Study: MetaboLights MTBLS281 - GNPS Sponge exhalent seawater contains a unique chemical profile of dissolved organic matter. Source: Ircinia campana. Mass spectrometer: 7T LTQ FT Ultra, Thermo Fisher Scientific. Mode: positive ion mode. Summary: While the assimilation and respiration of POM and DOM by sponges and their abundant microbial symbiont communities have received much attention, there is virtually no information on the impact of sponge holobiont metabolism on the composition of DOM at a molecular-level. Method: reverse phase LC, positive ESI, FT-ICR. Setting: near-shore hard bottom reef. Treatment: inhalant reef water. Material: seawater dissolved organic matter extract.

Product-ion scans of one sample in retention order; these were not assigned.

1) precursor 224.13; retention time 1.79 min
strong (>30%): 164.9886 178.0653 182.8071 206.1073 214.9778
medium (5-30%): 93.0114 120.9968 162.1339 163.0193 163.8823 180.0182 193.9795 196.0210 206.9907

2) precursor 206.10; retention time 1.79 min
strong (>30%): 188.0499
medium (5-30%): 112.9254 141.9999 160.1166 164.1043 164.9262 178.0913
weak (<5%): 131.8250 133.8742 147.9593 161.8634 170.0941 174.0528 189.0569

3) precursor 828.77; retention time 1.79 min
strong (>30%): 748.2441 810.1426 811.1205
medium (5-30%): 374.0799 545.4366 625.2869 639.3855 712.7888 756.0821 783.0067 784.2282 785.2607 792.1633 793.1135

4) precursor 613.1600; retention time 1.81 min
strong (>30%): 355.1216 484.1046 595.0220
medium (5-30%): 559.9914 566.1351 567.2236 568.4353 569.4023 574.7681 576.8853 581.0302 594.1933 604.2131 604.7498

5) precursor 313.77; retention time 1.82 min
strong (>30%): 295.1288 296.0678
medium (5-30%): 228.9922 251.9470 253.0412 267.1515 268.1365 269.2164 277.0995 278.0354 283.1139 285.1522 296.9958 304.8539

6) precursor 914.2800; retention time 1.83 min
strong (>30%): 303.2682 539.1668 574.2023 675.3005 689.1138 697.0850 750.6819 804.6522 826.1130 835.1874 869.0887 871.0806 884.3206 895.2568

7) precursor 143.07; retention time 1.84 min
strong (>30%): 101.8696 110.9065 124.9207
medium (5-30%): 82.8687 96.9471 98.9313 100.9181 114.9076 119.9133
weak (<5%): 84.8674 86.9738 100.0608 113.0498 125.9982

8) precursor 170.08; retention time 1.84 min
strong (>30%): 127.9507 151.9810
medium (5-30%): 109.9267 111.0360 123.9415 126.0286 137.9107 141.9449 152.8877
weak (<5%): 99.9698 112.0949 114.0491 124.8751 126.9678

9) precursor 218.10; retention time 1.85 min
strong (>30%): 168.0093 176.0327 186.0556 200.0068
medium (5-30%): 125.9731 129.9739 138.0360 151.9715 162.0314 172.2025 174.1044 176.8606 190.1698 201.0146

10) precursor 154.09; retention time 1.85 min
strong (>30%): 111.9379 125.9403 135.9819
medium (5-30%): 95.9080 110.0795 111.1059 113.0091 122.0105 123.9684 137.0745
weak (<5%): 95.0527 97.9837 108.0589 108.9174

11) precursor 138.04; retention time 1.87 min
strong (>30%): 95.8989
medium (5-30%): 68.9779 97.0124 109.9519 119.9605
weak (<5%): 81.9695 108.9786 111.0078 121.0362

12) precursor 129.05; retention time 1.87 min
strong (>30%): 86.8894 110.9238
medium (5-30%): 67.0466 71.0128 82.9437 96.8829 100.8585
weak (<5%): 68.9484 72.9261 85.9832 111.9080

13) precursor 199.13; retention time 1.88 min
strong (>30%): 181.0054
medium (5-30%): 80.9127 82.9363 95.0315 96.9412 106.9487 110.9403 120.9877 135.0466 139.0761 153.0613 157.9788 163.1025 182.0068

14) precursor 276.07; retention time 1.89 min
strong (>30%): 258.0993
medium (5-30%): 202.1201 214.2013 216.0317 217.0741 218.9383 230.2475 231.9898 234.1793 244.0889 248.0180 257.1926
weak (<5%): 173.2078 258.9578

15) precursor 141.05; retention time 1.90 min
strong (>30%): 108.8879 122.8981
medium (5-30%): 81.0205 83.0316 94.8991 96.9961 98.9370 99.8553 112.9454 124.0225 141.0523
weak (<5%): 84.9966 97.9127 110.9221

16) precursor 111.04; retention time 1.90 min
strong (>30%): 82.9561
medium (5-30%): 54.9630 68.9721 83.9247 93.0710 94.1325
weak (<5%): 66.8834 90.9157 95.9210

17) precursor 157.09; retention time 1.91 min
strong (>30%): 138.9767
medium (5-30%): 97.0544 111.0610 114.9437 124.9471 129.0065
weak (<5%): 75.0358 92.9074 94.9496 112.0468 113.0440 113.9610 126.9784 140.0029

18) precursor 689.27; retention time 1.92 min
strong (>30%): 671.1392
medium (5-30%): 402.2747 493.1730 507.3863 526.2645 590.7551 591.4481 600.1949 608.9588 626.6570 628.2643 666.4882 670.0983 680.7630

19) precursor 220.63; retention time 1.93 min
strong (>30%): 177.9518 178.9946 202.0281 203.0808
medium (5-30%): 161.1002 165.0554 175.0139 176.0145 177.0657 184.1407 190.1205 192.1147 193.0625 204.1193

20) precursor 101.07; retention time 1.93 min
strong (>30%): 58.8977 59.8909 83.0085
medium (5-30%): 54.9602 74.0408
weak (<5%): 73.0721

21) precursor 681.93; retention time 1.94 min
strong (>30%): 663.1507 663.7042 664.2052 672.2301
medium (5-30%): 429.3552 480.3871 582.6483 583.6905 608.4129 620.3364 637.4404 650.3800 664.7667 665.3707

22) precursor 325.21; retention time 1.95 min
strong (>30%): 269.1040 307.1012
medium (5-30%): 266.0743 268.1512 279.1775 289.1082 308.0639 325.2100
weak (<5%): 265.0937 281.1761 283.0659 295.1623 297.1366 316.7768

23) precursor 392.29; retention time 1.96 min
strong (>30%): 149.0532 374.0632
medium (5-30%): 149.9213 166.9844 280.1494 331.4043 334.2902 346.1812 348.0945 351.1107 356.2009 357.0905 375.1824 383.1464

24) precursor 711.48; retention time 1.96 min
strong (>30%): 613.0549 693.1525
medium (5-30%): 449.9659 580.3514 596.1980 620.9562 629.6366 664.2098 675.2515 678.8814 679.8948 694.4203 695.8239 702.3141

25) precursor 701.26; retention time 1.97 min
strong (>30%): 683.0642
medium (5-30%): 435.1532 511.0048 517.8125 560.7117 603.1653 612.3003 628.2537 646.7780 656.1268 658.6920 665.0519 671.3046 684.3580

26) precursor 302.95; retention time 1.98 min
strong (>30%): 261.7744 284.0045 285.0861
medium (5-30%): 242.1666 243.1017 256.1508 257.1241 258.2597 259.1968 266.1157 267.0598 271.1241 274.0967 275.2350

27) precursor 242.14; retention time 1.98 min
strong (>30%): 224.0443
medium (5-30%): 148.0803 180.1558 182.1563 196.0292 197.1876 197.9389 200.0070 200.8436 206.0558 210.1226 214.1037 225.1746 233.2059

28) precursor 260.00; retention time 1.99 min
strong (>30%): 218.8129 241.0355 242.0559
medium (5-30%): 156.1444 197.0255 200.0630 213.1158 214.1937 216.1203 217.1375 218.0004 231.1590 232.0641 242.9903

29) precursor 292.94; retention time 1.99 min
strong (>30%): 251.8782 274.0903 275.0444
medium (5-30%): 159.9053 246.0975 247.0940 248.1221 249.1410 257.2228 264.1872 265.1336 269.9102 276.0870 283.8054

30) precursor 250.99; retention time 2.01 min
strong (>30%): 209.8568 232.0855 232.9821
medium (5-30%): 190.0691 191.0445 204.1653 205.0107 205.9993 206.9961 208.1889 215.0276 222.0744 222.9830 234.1469

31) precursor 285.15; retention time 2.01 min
strong (>30%): 239.1416 267.0255 270.0281
medium (5-30%): 197.0470 225.1599 226.0290 241.0611 249.0920 252.1729 253.2876 255.0846 257.0363 268.0993 276.2376

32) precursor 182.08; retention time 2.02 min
strong (>30%): 139.9634 163.9958
medium (5-30%): 110.1080 112.0348 122.0431 125.9652 136.0186 136.9752 138.0203 138.9565 149.9061 154.0086 164.9925 173.1866

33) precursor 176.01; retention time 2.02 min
strong (>30%): 129.9626 147.9909 157.9803
medium (5-30%): 104.1165 107.9035 130.9461 132.0370 134.0728 140.1329 144.1718 146.0357 146.9799 157.0587 159.0363

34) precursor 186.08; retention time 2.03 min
strong (>30%): 167.9856
medium (5-30%): 116.0246 125.8871 127.0346 127.9781 137.8693 139.9497 141.8812 143.9671 154.0127 158.0356 176.8768
weak (<5%): 113.9811 169.1090

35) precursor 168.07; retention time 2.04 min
strong (>30%): 125.9692 150.0001
medium (5-30%): 98.0882 107.9453 124.0358 140.0042
weak (<5%): 122.0025 126.9122 136.0750 137.9748 151.0925

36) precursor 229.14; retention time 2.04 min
strong (>30%): 211.0107
medium (5-30%): 129.0444 141.9633 146.9576 169.1550 170.0414 183.0953 187.1599 193.0981 201.0354 212.1031
weak (<5%): 166.9712 188.0826 196.9243

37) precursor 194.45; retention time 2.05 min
strong (>30%): 137.9803 152.1489 152.9053 175.9506 177.0145
medium (5-30%): 126.0552 135.1265 148.0244 149.0541 150.0382 150.9824 165.9813 167.1097 184.8879

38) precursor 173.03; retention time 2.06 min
strong (>30%): 131.8884
medium (5-30%): 140.9540 145.0316 155.0373
weak (<5%): 94.9994 112.9463 126.9185 129.0554 154.0679 164.0742

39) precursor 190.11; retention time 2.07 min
strong (>30%): 154.0233 162.0332 171.9935
medium (5-30%): 117.9201 127.9791 129.0880 129.9937 131.0530 144.1154 146.0287 147.9814 149.0418 157.9258 173.1558

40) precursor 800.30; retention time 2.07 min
strong (>30%): 688.3409 738.2945 753.9824 781.9232
medium (5-30%): 401.1886 484.1165 541.3209 595.7188 601.7797 702.4446 733.8342 743.7106 764.0742 783.0570

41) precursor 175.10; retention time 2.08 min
strong (>30%): 129.0815 133.9454 146.9632 156.9641 157.9614
medium (5-30%): 111.0228 114.8603 129.8949 130.9386 133.1332 143.0035 145.1144 160.0847 166.1728

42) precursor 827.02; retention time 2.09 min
strong (>30%): 808.1280 809.3035
medium (5-30%): 420.0936 490.3578 509.3111 599.0779 723.0414 728.2996 746.2433 764.2305 765.0532 782.0075 786.8521 793.7033

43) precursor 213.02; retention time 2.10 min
strong (>30%): 194.9977 213.0222
medium (5-30%): 153.0078 154.0214 166.0287 166.9242 171.0834 177.0308 182.9035 184.1753 185.0426 194.1751 196.1127 204.0775

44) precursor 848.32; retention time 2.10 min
strong (>30%): 775.9855 830.1346
medium (5-30%): 601.0125 622.2498 666.1688 712.8857 727.9116 736.2174 793.9798 794.9149 812.6144 819.2483 831.1104 838.7904

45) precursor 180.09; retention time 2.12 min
strong (>30%): 137.9897 152.0326 161.9372
medium (5-30%): 93.9969 110.1112 120.1068 124.0195 133.9471 136.1197 137.0926 139.0268 149.8692 163.1567 165.0765

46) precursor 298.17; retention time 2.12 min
strong (>30%): 238.0941 280.1441 281.0237
medium (5-30%): 239.1643 252.1276 253.1701 254.0667 255.1925 256.0972 262.1444 263.1663 270.3262 279.0928 289.0599

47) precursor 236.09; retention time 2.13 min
strong (>30%): 218.0872
medium (5-30%): 162.0630 176.0877 176.9457 180.1413 190.0777 192.0572 194.1454 195.0145 200.0643 204.1153 208.1562 219.0281 227.0423

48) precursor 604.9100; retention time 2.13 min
strong (>30%): 586.0926 587.1492
medium (5-30%): 524.0944 555.5847 557.8845 558.6011 560.1546 561.1456 565.2604 569.0329 574.3065 575.0500 595.4447 596.0231

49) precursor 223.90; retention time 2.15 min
strong (>30%): 205.0361 206.0619
medium (5-30%): 143.9814 163.0080 163.9844 164.9639 176.9795 178.0600 180.0885 181.0061 182.9138 195.1162 207.0673 214.9465

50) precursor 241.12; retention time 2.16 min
strong (>30%): 223.0150 241.1217
medium (5-30%): 181.0383 182.1153 195.0719 196.1017 196.9787 199.0898 205.1502 211.0753 213.1658 222.0413 224.0001 231.9321

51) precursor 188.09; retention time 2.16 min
strong (>30%): 170.0679
medium (5-30%): 110.9092 125.9662 128.0001 128.8833 129.9596 141.9900 146.0214 152.0968 156.0243 160.0151 164.8880 178.9884
weak (<5%): 170.9393

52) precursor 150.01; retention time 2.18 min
strong (>30%): 131.9085
medium (5-30%): 87.9483 122.1150 128.9113 134.9273 140.9789
weak (<5%): 84.0728 105.0635 105.8876 108.1443 108.8919 110.1242 114.0360 123.1367

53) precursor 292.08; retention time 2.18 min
strong (>30%): 273.1633 274.1142
medium (5-30%): 212.1868 228.0806 230.0964 232.0584 246.1043 246.9902 248.0725 256.0089 261.1275 262.0900 264.2695 275.0583

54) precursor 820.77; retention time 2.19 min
strong (>30%): 776.3755 802.1742 803.1882
medium (5-30%): 574.9022 715.2582 716.9933 740.3023 758.0055 758.5741 759.2466 777.2515 783.9970 785.2496 790.1329

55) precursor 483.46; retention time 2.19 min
strong (>30%): 465.0705 466.1284
medium (5-30%): 421.2218 422.2242 436.9241 439.1221 440.0645 447.0543 448.2569 453.0927 455.2717 466.9133 467.4356 473.8306

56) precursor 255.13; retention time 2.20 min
strong (>30%): 236.1251 237.1304
medium (5-30%): 192.0616 194.0223 195.0833 196.1337 208.0863 209.0768 210.1483 211.1429 219.1494 225.0585 227.0553 238.1810

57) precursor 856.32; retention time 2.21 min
strong (>30%): 812.3987 838.1240
medium (5-30%): 318.0041 575.9359 580.1909 599.9423 733.5911 767.6386 794.3521 815.8132 818.8704 825.6827 832.1025 837.5023

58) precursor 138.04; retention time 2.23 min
strong (>30%): 95.9607 110.0120 119.8593 120.9489
medium (5-30%): 81.9167 95.0148 96.8760 110.9559
weak (<5%): 68.9008 113.0925

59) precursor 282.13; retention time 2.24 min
strong (>30%): 264.0568
medium (5-30%): 220.0814 222.0850 236.1174 238.1217 246.1590 263.2044
weak (<5%): 217.9886 221.0028 224.0661 237.0705 252.1186 254.1497 264.9915

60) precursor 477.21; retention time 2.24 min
strong (>30%): 459.1263
medium (5-30%): 313.0847 393.2340 415.1887 432.1653 433.2296 441.1226 446.2307 447.2157 458.2225 460.1537 467.9480
weak (<5%): 339.0340 434.3057

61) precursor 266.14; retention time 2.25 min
strong (>30%): 248.0117
medium (5-30%): 180.0627 192.0893 201.9751 204.0398 206.0793 206.9639 220.1010 222.1999 223.0364 230.0375 236.1016 238.1667 249.0173

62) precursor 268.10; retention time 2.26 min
strong (>30%): 135.9308 250.1274
medium (5-30%): 206.0902 208.0131 222.0343 224.0697 232.1409 238.1522 249.1281 251.1226 268.1017
weak (<5%): 223.1643 237.1738 240.1154

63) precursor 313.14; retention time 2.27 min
strong (>30%): 295.0829
medium (5-30%): 251.0849 253.1095 254.0811 267.0259 269.0470 277.0844 283.0156 296.1243 303.9104
weak (<5%): 249.1040 265.1629 268.0202 285.0729

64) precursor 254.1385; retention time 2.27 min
strong (>30%): 194.0495 236.0719
medium (5-30%): 167.9876 179.9928 192.0589 208.0666 209.1396 210.1006 218.1486 224.0474 226.0116 235.0774 237.0602 244.8915

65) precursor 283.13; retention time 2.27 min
strong (>30%): 264.1184 265.1613
medium (5-30%): 221.0938 222.1022 223.0611 224.0891 237.0701 238.0986 239.0128 247.1031 253.0623 255.0670 266.0870 273.7810

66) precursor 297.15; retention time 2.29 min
strong (>30%): 279.1161
medium (5-30%): 198.0563 233.1056 235.0566 236.0334 237.1260 251.1002 252.1484 253.1233 261.0820 267.0808 269.1679 278.1378 280.0942

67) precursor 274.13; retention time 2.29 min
strong (>30%): 214.0350 256.0283
medium (5-30%): 200.0276 228.1154 238.0915 257.1602
weak (<5%): 188.0369 195.9517 212.0167 230.1158 244.1222 246.1217 255.1652

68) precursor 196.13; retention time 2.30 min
strong (>30%): 136.0243 150.0298 177.9827
medium (5-30%): 152.0596 153.9546 166.8374 167.9848 178.9041 181.0593
weak (<5%): 95.9958 138.1208 161.0399 164.9589 165.8745

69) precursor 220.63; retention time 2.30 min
strong (>30%): 202.0017 203.0237
medium (5-30%): 160.0076 174.0293 175.0895 176.1749 177.0783 178.1222 184.1473 189.9801 192.0024 193.0374 203.9652 211.8192

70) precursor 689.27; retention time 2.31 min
strong (>30%): 670.2331 671.1787
medium (5-30%): 542.2126 591.3233 608.2327 609.3167 626.1227 627.1022 643.3254 645.1495 653.4464 657.4907 659.1041 672.3668

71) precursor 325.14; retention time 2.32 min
strong (>30%): 268.1581 307.0784
medium (5-30%): 263.0920 265.1389 269.0814 277.2143 279.1008 281.1207 289.1433 295.1040 306.0626 308.0522 315.9172
weak (<5%): 280.1989

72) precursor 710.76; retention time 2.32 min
strong (>30%): 666.1943 667.1827 692.1697 693.1584
medium (5-30%): 647.3184 648.2490 649.1130 651.2129 674.2102 675.1766 680.1393 688.3621 694.1981 701.8469

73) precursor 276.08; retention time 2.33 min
strong (>30%): 216.0819 258.1524
medium (5-30%): 212.0553 214.1815 215.0588 230.0688 231.1252 232.0646 240.1100 245.0785 246.0356 248.1327 257.1617 259.0610

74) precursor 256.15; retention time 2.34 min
strong (>30%): 141.9699 238.0700
medium (5-30%): 196.0604 197.1527 210.0784 212.0627 220.0790 228.0547 237.0709 238.9864 247.2861
weak (<5%): 182.0785 209.0448 226.0395

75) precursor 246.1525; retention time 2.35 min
strong (>30%): 228.0793
medium (5-30%): 129.9360 135.0477 140.0845 154.1517 180.9580 182.9960 186.0063 190.0596 198.1201 200.1544 210.2270 214.0528 229.0318

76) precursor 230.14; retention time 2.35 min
strong (>30%): 170.0067 212.0543
medium (5-30%): 194.0673
weak (<5%): 83.9575 144.1649 184.0866 186.1674 197.9405 202.0935 213.0859 221.0449

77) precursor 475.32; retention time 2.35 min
strong (>30%): 457.1255 458.2009
medium (5-30%): 386.1776 413.1153 414.1933 429.0615 430.1400 431.1197 432.1487 439.2091 440.1751 445.2714 447.2129 465.8313

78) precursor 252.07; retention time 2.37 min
strong (>30%): 206.0582 234.1071
medium (5-30%): 135.9068 152.0096 162.0664 166.0191 192.0658 205.1013 207.0615 208.0627 233.0824 235.0149
weak (<5%): 216.1169 222.1246

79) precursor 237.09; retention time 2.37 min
strong (>30%): 146.0092 219.0234
medium (5-30%): 177.0085 190.9985 193.0023 207.0047 209.0884 220.0897
weak (<5%): 165.0625 174.9525 180.1720 191.9879 195.1082 228.1871

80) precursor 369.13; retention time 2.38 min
strong (>30%): 350.0501 351.1213
medium (5-30%): 307.2025 308.2031 309.1385 310.0959 322.1060 323.1592 324.1805 325.1317 333.1265 338.0901 339.1715 352.0285

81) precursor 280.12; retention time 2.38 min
strong (>30%): 236.0483 262.0482
medium (5-30%): 190.0966 216.0954 218.0917 220.0403 234.1007 235.1336 244.1884 248.9973 250.0279 252.0716 261.0698 263.1120

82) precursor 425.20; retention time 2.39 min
strong (>30%): 229.1065 319.1432 407.1133 408.0969
medium (5-30%): 124.0529 302.0080 320.1753 363.1798 365.1216 366.1285 379.0879 381.1649 389.1295 397.1778

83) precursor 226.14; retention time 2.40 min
strong (>30%): 208.1309
medium (5-30%): 150.0614 166.0720 168.0288 178.9960 180.0178 182.0914 183.9499 190.1532 191.1034 198.1202 209.2296
weak (<5%): 104.9775 153.9961

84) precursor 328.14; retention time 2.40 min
strong (>30%): 310.1401
medium (5-30%): 266.0676 268.1474 282.0758 284.0908 292.0598 298.2603 311.0269
weak (<5%): 240.0479 264.0843 280.1282 283.0276 293.1241 300.2310

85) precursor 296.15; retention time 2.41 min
strong (>30%): 278.0414
medium (5-30%): 234.1394 236.0588 250.1035 251.1057 252.1054 260.0824 266.1143 268.1199 277.1532 279.0522
weak (<5%): 210.0924 224.1560 265.2983

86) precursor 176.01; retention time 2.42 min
strong (>30%): 130.0024 147.9623 158.0023
medium (5-30%): 132.0660 133.9785 134.9153 140.0480 141.0395 144.1112 146.9410 152.0163 157.1993 159.0182 167.0534

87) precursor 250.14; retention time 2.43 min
strong (>30%): 232.0470
medium (5-30%): 178.0557 190.0099 190.9598 192.1012 204.1103 205.1699 206.0672 214.0373 220.0107 222.0295 231.1761 233.0258 240.8808

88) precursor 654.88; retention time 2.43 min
strong (>30%): 636.1694 637.1141
medium (5-30%): 347.0493 473.0540 480.1883 481.4120 609.0770 610.2690 611.1658 617.9335 619.0023 623.1606 625.1216 645.5843

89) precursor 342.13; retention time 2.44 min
strong (>30%): 324.1219
medium (5-30%): 280.1104 282.1227 296.0972 297.0791 298.1016 306.0953 312.0557 323.1887 325.1589
weak (<5%): 267.9918 278.1963 307.0724 314.0899

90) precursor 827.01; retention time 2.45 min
strong (>30%): 808.4111 809.1967
medium (5-30%): 353.1400 456.9215 541.7878 674.3536 735.6407 780.1040 782.4077 783.2810 790.4286 806.9166 807.8861 812.1199

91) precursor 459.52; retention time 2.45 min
strong (>30%): 441.1417 442.1507
medium (5-30%): 379.0858 395.0763 397.2108 398.1577 400.0774 413.0468 413.9395 415.1666 416.1541 423.0122 424.1638 428.9772
